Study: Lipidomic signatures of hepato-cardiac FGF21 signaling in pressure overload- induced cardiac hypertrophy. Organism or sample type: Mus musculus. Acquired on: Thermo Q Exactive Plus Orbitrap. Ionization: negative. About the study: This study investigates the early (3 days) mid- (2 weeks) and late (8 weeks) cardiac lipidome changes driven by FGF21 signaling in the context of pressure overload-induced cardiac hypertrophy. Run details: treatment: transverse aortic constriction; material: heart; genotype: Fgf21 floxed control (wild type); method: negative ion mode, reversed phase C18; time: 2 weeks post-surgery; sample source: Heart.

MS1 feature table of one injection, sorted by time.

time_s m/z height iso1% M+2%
755 222.884 9.0e4 - -
755 230.988 7.2e4 - -
756 178.977 7.5e4 - -
757 331.830 6.8e4 - -
758 212.997 9.4e4 - -
759 332.827 2.2e5 - -
760 729.565 2.4e5 - -
761 183.855 7.3e4 - -
761 224.998 6.6e4 - -
761 764.561 6.4e4 - -
762 359.846 1.6e5 - -
762 908.641 1.3e5 - -
762 1007.554 7.2e4 - -
762 730.568 6.3e4 - -
763 243.914 7.1e4 - -
763 802.577 2.4e5 62 -
763 183.916 7.4e4 - -
764 401.881 2.8e5 30 -
764 287.904 2.2e5 29 -
764 173.925 1.4e5 - -
764 358.848 8.4e4 - -
764 909.644 7.4e4 - -
765 229.861 1.3e5 - -
765 219.832 1.2e5 - -
765 353.025 9.4e4 - -
765 245.004 7.6e4 - -
765 287.013 6.9e4 - -
765 322.798 8.5e4 - -
767 227.907 7.7e4 - -
768 259.901 2.6e5 - -
770 491.034 6.8e4 - -
770 176.997 9.5e4 - -
770 340.941 7.8e4 - -
770 161.912 7.6e4 - -
770 456.833 6.4e4 - -
771 256.906 1.2e5 - -
771 243.953 1.0e5 - -
771 243.899 7.1e4 - -
772 349.817 1.1e5 - -
772 212.997 8.7e4 - -
772 217.878 6.5e4 - -
772 245.004 7.9e4 - -
772 283.782 7.0e4 - -
772 260.899 6.6e4 - -
773 778.567 1.5e5 - -
773 244.917 6.4e4 - -
773 202.856 1.8e5 - -
773 373.011 1.4e5 - -
773 320.998 7.7e4 - -
776 218.988 1.5e5 - -
776 200.851 1.1e5 - -
776 202.993 1.1e5 - -
776 371.015 9.5e4 - -
776 277.875 8.0e4 - -
776 445.012 7.8e4 - -
776 244.897 7.7e4 - -
776 262.995 9.8e4 - -
776 182.986 7.4e4 - -
776 274.996 6.9e4 - -
776 577.032 6.8e4 - -
776 659.036 6.5e4 - -
776 707.054 6.3e4 - -
777 200.119 1.2e5 - -
777 800.627 2.5e5 49 -
777 914.605 1.5e5 80 -
777 357.000 8.6e4 - -
777 517.031 6.4e4 - -
778 704.546 1.4e5 43 -
778 626.529 1.0e5 - -
778 300.992 9.8e4 - -
778 643.041 7.2e4 - -
778 433.049 6.6e4 - -
778 627.047 6.4e4 - -
779 230.988 7.9e4 - -
779 415.002 7.1e4 - -
779 748.541 6.7e4 - -
780 615.046 7.7e4 - -
780 545.043 7.7e4 - -
780 559.041 7.6e4 - -
780 297.017 6.5e4 - -
780 662.574 9.2e4 - -
780 305.003 8.5e4 - -
780 244.985 7.1e4 - -
780 619.022 6.9e4 - -
780 481.030 6.8e4 - -
781 812.582 3.1e5 56 -
781 892.487 2.7e5 - -
781 714.546 1.8e5 51 -
781 812.544 1.6e5 54 -
781 782.572 9.4e4 - -
781 284.997 9.2e4 - -
781 519.027 8.6e4 - -
781 297.163 7.9e4 - -
781 255.006 7.4e4 - -
781 557.026 7.0e4 - -
781 271.001 6.8e4 - -
781 193.086 6.8e4 - -
782 1490.118 1.5e5 86 -
782 883.455 9.4e4 - -
782 397.011 7.1e4 - -
782 451.003 7.0e4 - -
782 379.021 6.9e4 - -
782 277.011 6.4e4 - -
782 609.038 6.3e4 - -
783 358.995 8.9e4 - -
783 385.011 7.0e4 - -
783 605.044 6.5e4 - -
783 252.991 8.2e4 - -
783 230.987 7.3e4 - -
783 493.013 6.5e4 - -
784 890.630 1.3e5 66 -
784 698.550 1.2e5 42 -
784 760.566 9.3e4 - -
784 401.042 7.4e4 - -
784 399.027 7.1e4 - -
784 443.016 7.0e4 - -
784 665.044 6.4e4 - -
785 1381.858 3.1e5 92 34
785 451.039 9.7e4 - -
785 195.006 7.5e4 - -
785 173.002 6.4e4 - -
786 473.283 1.8e5 - -
786 842.593 1.2e5 68 -
786 212.997 8.4e4 - -
786 1233.736 6.9e4 - -
786 1355.842 2.5e5 85 -
786 704.545 2.0e5 - -
786 766.540 1.1e5 - -
786 896.641 7.9e4 - -
786 541.031 7.7e4 - -
786 595.040 6.5e4 - -
786 651.028 6.4e4 - -
787 790.577 2.9e5 62 -
787 653.548 2.8e5 48 -
787 807.617 2.4e5 47 23
787 852.658 2.4e5 64 -
787 757.627 2.0e5 46 -
787 791.544 1.8e5 34 -
787 920.640 1.7e5 60 -
787 226.994 1.6e5 - -
787 943.501 1.1e5 - -
787 966.635 8.7e4 - -
787 886.635 8.5e4 - -
787 307.003 7.6e4 - -
787 377.025 6.8e4 - -
788 757.613 2.6e5 73 -
788 774.545 2.2e5 46 -
788 965.576 2.0e5 - -
788 826.642 1.3e5 - -
788 677.546 1.2e5 - -
788 746.514 9.6e4 - -
788 230.988 9.1e4 - -
788 391.002 8.5e4 - -
788 866.593 7.3e4 - -
788 555.046 6.4e4 - -
788 525.019 6.4e4 - -
789 834.636 2.1e5 51 -
789 626.548 1.9e5 48 -
789 919.502 1.6e5 42 -
789 870.497 1.4e5 63 -
789 605.026 6.4e4 - -
789 375.009 6.3e4 - -
790 790.598 2.8e5 39 -
790 804.593 1.0e5 68 -
790 918.503 6.4e4 - -
791 612.557 1.8e5 41 -
791 850.561 1.8e5 59 -
791 754.577 1.7e5 47 -
791 834.531 1.2e5 58 -
791 911.659 6.4e4 - -
791 655.041 6.3e4 - -
791 854.593 1.3e5 - -
791 281.006 7.2e4 - -
791 750.546 6.8e4 - -
792 341.004 1.4e5 - -
792 868.644 8.9e4 - -
792 236.995 7.1e4 - -
793 766.577 1.2e5 - -
793 367.004 6.9e4 - -
793 909.643 6.9e4 - -
793 190.887 6.8e4 - -
794 816.613 2.9e5 28 -
794 869.676 2.3e5 59 -
794 688.589 2.2e5 - -
794 681.525 1.6e5 - -
794 977.521 9.1e4 - -
794 927.506 7.4e4 - -
794 587.035 7.2e4 - -
794 317.006 6.6e4 - -
795 878.501 3.3e5 78 -
795 928.518 2.9e5 80 -
795 900.508 2.1e5 55 -
795 1263.832 2.1e5 - -
795 481.333 1.4e5 - -
795 482.336 8.0e4 - -
795 459.327 7.3e4 - -
795 609.038 6.8e4 - -
796 870.564 2.6e5 64 -
796 808.585 2.4e5 58 -
796 752.561 2.4e5 61 -
